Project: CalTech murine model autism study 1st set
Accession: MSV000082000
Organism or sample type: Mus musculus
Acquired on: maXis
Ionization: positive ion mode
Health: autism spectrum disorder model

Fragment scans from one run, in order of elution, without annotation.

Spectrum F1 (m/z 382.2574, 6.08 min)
strong (>30%): 382.2623
medium (5-30%): 80.0580 85.0243 121.0836 133.0911 139.0751 144.1012 145.0491 179.0324 179.9978 183.1139 191.0208 207.0018 209.0797 238.0463 256.1273 263.0458 272.9291 275.0172 283.0717 290.9798 321.1671 322.1100 338.1907 340.0543 351.6508 354.0943 357.1356 358.6630 358.9595 372.1270 375.0918 377.0709 378.9091

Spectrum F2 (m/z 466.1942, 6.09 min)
strong (>30%): 466.1983
medium (5-30%): 104.0703 120.0082 122.9728 139.9105 183.1131 183.9565 184.0759 200.1207 211.0769 212.0966 225.1032 231.1108 248.8576 262.2123 271.1013 277.8871 281.1311 284.1142 285.1181 299.1393 300.1151 304.1107 358.8913 359.0279 386.1384 387.0645 392.1631 403.9140 405.0446 406.1675 438.2462 449.1803 452.1588 457.2199 464.1845

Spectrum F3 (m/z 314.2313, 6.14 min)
strong (>30%): 85.0270 314.2337
medium (5-30%): 99.0816 111.1124 113.0558 149.0580 172.1092 189.1695 193.1468 214.8726 255.1484 256.9771 277.2113 289.2198 291.0595 292.6779 297.2367
weak (<5%): 109.1002 116.9672 134.9992 148.9336 155.0999 156.0755 168.0745 184.1347 207.0239 212.1684 213.0357 217.1023 230.9126 237.1294 240.9459 248.0037 277.1739 288.0034 294.2335

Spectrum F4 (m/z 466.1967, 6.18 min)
strong (>30%): 466.1973
medium (5-30%): 284.1264 287.1299 297.1251 299.1422 333.1520 406.1711 430.1811
weak (<5%): 175.1405 200.0978 203.0743 211.0690 213.1044 220.9570 233.1409 239.1431 253.1315 285.1231 291.1273 300.1228 324.1200 331.1133 335.1688 347.1551 349.8961 350.0750 352.1290 373.9646 389.1927 394.9642 398.8455 407.1724 413.3336 431.1550 452.2103 459.8606

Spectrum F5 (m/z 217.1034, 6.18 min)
strong (>30%): 217.1033
medium (5-30%): 98.9827 130.0865 136.9238 146.0882 158.0130 159.0031 176.1510 177.0032 177.0212 194.0471 195.0342 196.0989 197.0872
weak (<5%): 134.8623

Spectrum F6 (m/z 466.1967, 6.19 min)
strong (>30%): 466.1986
medium (5-30%): 165.0965 205.0723 230.0186 240.0735 245.0332 275.1499 280.9960 283.1057 283.9805 285.1275 289.1246 301.9582 331.1375 362.1941 368.0201 402.9823 406.2167 407.1789 463.7406 464.1888
weak (<5%): 137.0822 201.1006 225.1935 240.1383 251.1263 283.1421 291.1176 291.9545 295.1074 299.1398 311.0912 332.1177 395.9431 419.1058 450.2025

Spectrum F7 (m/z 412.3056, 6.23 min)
strong (>30%): 412.3066
medium (5-30%): 85.0267 91.0526 121.0638 131.0771 133.1015 136.0653 136.1178 147.1219 149.0939 158.0353 163.0715 215.0334 218.0826 250.1309 254.1963 255.0540 264.9527 284.1126 295.1343 296.1157 302.2452 317.2063 332.0589 333.2075 338.0233 348.0819 349.0893 352.0474 353.1864 372.0908 387.0761 390.9903 394.2957 396.6974 410.2949

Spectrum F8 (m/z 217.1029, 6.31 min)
strong (>30%): 217.1023
medium (5-30%): 85.1020 128.0775 143.9952 155.0671 159.0030 163.9935 192.0312 193.0170 194.9893 211.9936 213.0313
weak (<5%): 121.0961 158.1604 196.0963

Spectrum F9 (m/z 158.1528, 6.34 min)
strong (>30%): 158.1543
medium (5-30%): 98.9784 99.9801 102.0882 103.0944 124.9908 141.0625
weak (<5%): 116.9796 144.9591

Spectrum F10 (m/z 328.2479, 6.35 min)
strong (>30%): 328.2467
medium (5-30%): 83.0866 85.0293 95.0870 111.0778 125.0964 125.1304 140.0697 144.0992 167.0420 167.1383 184.0758 185.1304 198.9819 221.1013 221.9808 231.0085 252.1410 269.0284 269.0518 269.1762 270.1604 277.9881 284.1178 284.9389 285.0963 295.1456 311.1720 312.2258
weak (<5%): 133.0853 174.9644 211.1300 237.1005 241.0315 263.9932 274.9878

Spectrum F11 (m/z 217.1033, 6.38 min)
strong (>30%): 217.1011
medium (5-30%): 103.0763 116.9828 134.9610 135.0032 151.9508 158.0142 159.0061 174.9746 184.0135 193.1172 208.1046 215.0191
weak (<5%): 154.9391

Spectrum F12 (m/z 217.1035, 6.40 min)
strong (>30%): 217.1033
medium (5-30%): 118.9892 133.9306 144.9974 165.0329 173.9906 174.9715 176.9707 184.0160 184.0737 188.0530 191.1118 191.9667 191.9938 192.9811 193.0213
weak (<5%): 134.9691 156.9351 175.9882

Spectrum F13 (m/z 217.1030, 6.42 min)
strong (>30%): 217.1047
medium (5-30%): 113.0619 156.9536 158.1536 175.1112 175.9930 193.0025 194.0032 194.9831 199.9990 206.1031 209.0430

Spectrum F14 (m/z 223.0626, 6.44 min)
strong (>30%): 207.0306 223.0625
medium (5-30%): 119.0500 145.0151 149.0198 156.9786 164.0352 164.9835 167.0493 176.9854 191.0019 194.1303 199.9904 208.0342 209.0112

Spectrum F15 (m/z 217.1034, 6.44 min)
strong (>30%): 217.1062
medium (5-30%): 81.0317 98.9724 121.0333 123.0773 133.9217 137.0520 163.0674 173.0085 193.1532 194.0987 197.0833 197.1039 215.0105

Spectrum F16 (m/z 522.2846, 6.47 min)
strong (>30%): 148.0035 486.2657 504.2765 522.2876
medium (5-30%): 128.9324 149.9993 175.1115 176.0261 242.0511 253.1138 292.9816 315.0063 335.9258 339.1840 354.9980 357.0879 361.2466 375.1534 381.1308 414.9846 434.2877 442.5090 443.0351 449.2897 450.6870 461.1492 466.1742 466.2796 480.4718 483.7542 486.1838 487.2613 488.2706 489.3215 519.3334 520.2766

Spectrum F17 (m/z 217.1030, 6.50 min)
strong (>30%): 217.1039
medium (5-30%): 85.0651 98.9734 116.9818 128.9845 131.0006 138.9673 153.0356 157.0075 163.0737 171.0363 173.9837 175.0747 181.1616 186.0692 193.0206
weak (<5%): 134.9621 146.9918

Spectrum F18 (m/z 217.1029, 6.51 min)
strong (>30%): 217.1056
medium (5-30%): 80.9451 83.9611 98.9766 111.9815 128.0307 129.0670 131.9587 133.0350 139.9982 144.1921 149.0150 149.9806 150.9689 158.0136 188.0957 191.0278 191.1073 195.1215
weak (<5%): 133.9270 152.9307 174.9493

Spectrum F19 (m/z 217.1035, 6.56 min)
strong (>30%): 217.1001
medium (5-30%): 98.9744 128.9824 131.8562 134.0585 139.9828 140.0033 147.9900 151.0031 152.9666 153.9332 155.1043 173.0938 174.9506 174.9645 174.9901 177.0047 193.9741 198.9619 199.1681 205.0910 210.0367

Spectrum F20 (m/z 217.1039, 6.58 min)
strong (>30%): 217.1002
medium (5-30%): 88.9147 99.1113 103.0525 110.9626 130.9878 132.9519 135.9236 136.9296 149.9904 154.9702 160.1173 165.0480 173.9649 176.9746 179.0736 181.0660 189.0930 194.9810 195.0238 199.9865
weak (<5%): 174.9856 192.9714

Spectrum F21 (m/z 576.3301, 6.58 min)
strong (>30%): 104.1097 184.0719 538.2562 539.2487 556.2621 576.3316
medium (5-30%): 179.0291 180.1491 188.1519 223.1520 225.1048 226.0828 258.1147 288.0261 291.0865 293.9311 308.0991 321.1572 392.1172 394.6731 401.2670 419.3301 422.3570 468.2175 471.1211 483.1015 492.1664 502.2266 503.2436 520.2457 521.2444 544.3777 556.3039 557.2571 559.2855 574.3020

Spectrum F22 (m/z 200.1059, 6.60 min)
strong (>30%): 200.1067
medium (5-30%): 98.9715 106.0585 139.0747 139.9959 142.0424 146.9987 157.0866 157.9741 159.0069 163.0101 167.0659 177.0103 179.0018 181.0191 195.9603 197.0926
weak (<5%): 109.0510 158.0099 175.9876 176.0106 177.9531 183.0721

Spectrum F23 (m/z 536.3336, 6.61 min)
strong (>30%): 184.0724 518.3244
medium (5-30%): 104.1062 185.0771 519.3276 520.2328
weak (<5%): 86.0940 105.1070 124.9982 150.1396 161.1341 166.0587 213.1174 227.9957 258.1093 272.7673 306.1941 399.2338 417.3589 437.2090 439.4509 463.2421 470.1907 500.3075 501.3282 502.2340 502.7139 504.2441 513.0406 516.2935 517.4839 520.3482 521.3408 534.2613 534.3170 536.3412

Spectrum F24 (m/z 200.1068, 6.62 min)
strong (>30%): 200.1054
medium (5-30%): 78.1018 98.9746 109.0494 125.0147 125.9627 128.9881 140.0051 147.1182 157.9664 158.9930 159.9996 171.1360 175.9852 176.9658 177.0172 182.9719 188.1104 195.0226
weak (<5%): 82.9422 151.1137

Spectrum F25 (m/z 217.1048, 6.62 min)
strong (>30%): 217.1045
medium (5-30%): 80.9495 139.9960 142.9525 152.9626 181.9971 196.0700 196.0928 205.0152 206.1009
weak (<5%): 179.1433

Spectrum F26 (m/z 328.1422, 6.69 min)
strong (>30%): 298.1314 328.1421
medium (5-30%): 202.0983 238.1051 247.0934 263.0599 268.1240 299.1349 319.1396
weak (<5%): 127.0877 141.1262 148.8568 177.0942 178.0132 196.0352 208.0518 215.1046 221.1462 224.0554 228.9681 231.0868 239.1153 246.1316 268.0892 268.9510 269.1201 269.2134 269.9699 283.1912 289.1305 301.9744 306.1296 310.0059 310.1356 318.0760 323.0728

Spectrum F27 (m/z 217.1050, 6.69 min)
strong (>30%): 217.1061
medium (5-30%): 121.0065 126.0307 129.9810 131.0036 133.9618 142.9832 144.8216 147.9719 147.9996 151.9390 158.0127 174.9758 175.1046 185.0140 194.0731 195.0147 196.0616 197.9777 214.9675 215.0256

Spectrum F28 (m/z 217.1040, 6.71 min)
strong (>30%): 217.1032
medium (5-30%): 111.9763 138.9987 140.0002 145.0983 162.9828 174.0008 176.9734 177.0094 178.1343 181.1541 188.0019 195.0173 195.0884 198.1792 203.0765 215.1228

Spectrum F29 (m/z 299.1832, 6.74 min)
strong (>30%): 299.1819
medium (5-30%): 100.1191 171.9882 184.0717 187.0726 211.0207 223.1650 253.0870 269.1146 280.2832 281.1163 291.1486 297.1259
weak (<5%): 160.9976 171.1396 172.9460 179.0093 189.1630 191.1794 196.9781 215.0795 219.0263 221.0287 229.0915 237.8748 261.0617 265.9639 276.9589 295.9849 296.3624

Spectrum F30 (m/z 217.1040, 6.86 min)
strong (>30%): 217.1053
medium (5-30%): 98.9755 116.9813 124.0299 132.9538 133.9253 134.9695 136.9312 142.0472 149.0143 151.9790 157.0777 174.9578 183.0862 187.0287 190.8310 191.0249 191.0360 195.0890 196.0042 204.0855 212.9949
weak (<5%): 155.0844

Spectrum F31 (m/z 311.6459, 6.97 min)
strong (>30%): 79.0537 95.0451 104.1048 107.0876 110.0685 136.9286 147.9612 162.9461 167.0480 172.9510 180.9566 183.0199 184.0407 184.0690 188.0225 198.9670 203.0232 210.9683 218.0120 225.0732 236.9849 240.0973 247.1821 274.0962 282.0444 284.0952 303.1436
medium (5-30%): 118.9196 184.9398 192.0854 217.0619 218.1278 220.0159 252.9660 269.1093 281.0549

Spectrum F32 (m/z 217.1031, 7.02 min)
strong (>30%): 217.1044
medium (5-30%): 98.9725 100.0155 128.0322 131.9691 132.9710 134.9252 135.9271 159.0049 161.0551 172.1378 175.9874 176.0288 176.9869 177.0141 192.9698 196.0373 200.0839 205.0779 213.0177 215.0872
weak (<5%): 178.0534

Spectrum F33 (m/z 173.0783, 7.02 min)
strong (>30%): 173.0763
medium (5-30%): 112.9541 118.0180 118.9993 128.9849 129.9968 131.0782 131.9331 132.0023 149.0501 149.9353 157.1611
weak (<5%): 150.0116

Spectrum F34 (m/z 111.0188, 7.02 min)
strong (>30%): 77.9998 87.0028 88.0052 97.0086 98.9957 99.0138 100.0111 106.0182
medium (5-30%): 89.0100 92.0487

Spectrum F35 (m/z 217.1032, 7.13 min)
strong (>30%): 217.1038
medium (5-30%): 90.9757 133.9203 140.0017 144.9881 150.9672 151.9334 152.9723 173.9895 174.9732 177.9762 194.0401 194.9828 195.9090 206.0113
weak (<5%): 164.9479

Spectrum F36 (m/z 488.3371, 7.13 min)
strong (>30%): 470.3287 488.3424
medium (5-30%): 85.0285 91.0510 119.0774 120.0845 121.1033 131.0596 133.0992 143.0810 157.0988 161.1362 179.0500 187.1004 221.1440 237.0313 239.1801 256.0891 269.1213 273.2277 291.0959 300.9447 306.0774 324.0950 327.9403 329.1298 355.0038 359.1391 366.7523 373.0984 377.9311 416.1838 428.9998 471.3357 472.8744 477.3117

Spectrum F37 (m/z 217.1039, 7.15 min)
strong (>30%): 217.1039
medium (5-30%): 80.9431 132.9521 139.9983 144.9975 154.9989 158.0096 159.0013 165.0064 173.9700 175.9988 176.9783 177.0177 178.9983 179.0250 187.1075 194.9974 199.1205 210.9794 214.0478

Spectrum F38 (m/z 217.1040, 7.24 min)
strong (>30%): 217.1035
medium (5-30%): 85.0283 97.9924 98.9761 115.0495 131.9806 143.9550 146.9965 149.0120 150.9644 156.9863 159.0020 175.1077 176.9741 192.9727 193.0974 194.9861 204.0444 211.0071

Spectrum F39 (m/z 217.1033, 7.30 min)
strong (>30%): 217.1026
medium (5-30%): 89.0564 129.9808 133.9276 153.9677 169.9563 171.1046 173.9797 176.0284 183.9863 186.0671 192.9995 198.0768 198.9845

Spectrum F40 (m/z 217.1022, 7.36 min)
strong (>30%): 217.1049
medium (5-30%): 119.0842 129.9844 130.9991 133.9304 133.9713 136.9315 142.1280 151.9386 156.9713 158.0119 175.0123 176.9715 182.0075 184.0195 188.0166 190.9981 192.0301 200.9412
weak (<5%): 139.0300
